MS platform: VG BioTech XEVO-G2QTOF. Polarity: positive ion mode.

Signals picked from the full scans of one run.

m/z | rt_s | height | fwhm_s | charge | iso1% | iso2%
122.924 | 49 | 1.4e3 | 2 | - | - | -
381.078 | 58 | 1.0e3 | 4 | - | - | -
132.144 | 77 | 1.0e2 | 4 | - | - | -
132.137 | 77 | 3.4e2 | 2 | - | - | -
132.133 | 78 | 9.8e1 | 2 | - | - | -
152.068 | 104 | 6.1e1 | 1 | - | - | -
121.064 | 109 | 4.8e2 | 3 | - | - | -
84.080 | 113 | 9.6e1 | 1 | - | - | -
126.128 | 113 | 8.1e1 | 3 | - | - | -
202.180 | 114 | 1.2e3 | 4 | 1 | 14 | -
142.126 | 114 | 1.2e2 | 4 | - | - | -
203.175 | 114 | 8.1e1 | 4 | - | - | -
142.121 | 117 | 1.5e2 | 5 | - | - | -
151.075 | 122 | 4.3e2 | 3 | - | - | -
117.033 | 129 | 1.9e2 | 5 | - | - | -
135.039 | 130 | 8.9e1 | 6 | - | - | -
135.042 | 130 | 2.9e2 | 5 | - | - | -
89.038 | 131 | 1.7e2 | 5 | - | - | -
135.046 | 131 | 1.6e2 | 5 | - | - | -
163.039 | 133 | 7.8e2 | 4 | - | - | -
251.139 | 133 | 7.6e2 | 2 | - | - | -
72.082 | 133 | 2.0e2 | 2 | - | - | -
145.029 | 133 | 1.8e2 | 8 | - | - | -
89.106 | 134 | 1.2e2 | 3 | - | - | -
234.115 | 134 | 1.2e2 | 3 | - | - | -
107.049 | 135 | 3.5e1 | 8 | - | - | -
120.081 | 137 | 7.6e2 | 3 | - | - | -
136.046 | 145 | 9.4e1 | 1 | - | - | -
90.040 | 145 | 3.6e1 | 3 | - | - | -
145.028 | 145 | 1.4e3 | 3 | 1 | 11 | -
107.048 | 145 | 1.1e2 | 3 | - | - | -
163.039 | 146 | 4.3e3 | 3 | 1 | 11 | 1
117.033 | 146 | 7.1e2 | 2 | - | - | -
115.087 | 146 | 9.9e1 | 3 | - | - | -
251.139 | 146 | 3.6e3 | 3 | 1 | 18 | -
234.112 | 146 | 1.3e3 | 3 | - | - | -
135.043 | 146 | 8.5e2 | 2 | - | - | -
89.107 | 146 | 5.5e2 | 3 | - | - | -
72.081 | 146 | 4.0e2 | 2 | - | - | -
89.038 | 146 | 2.8e2 | 3 | - | - | -
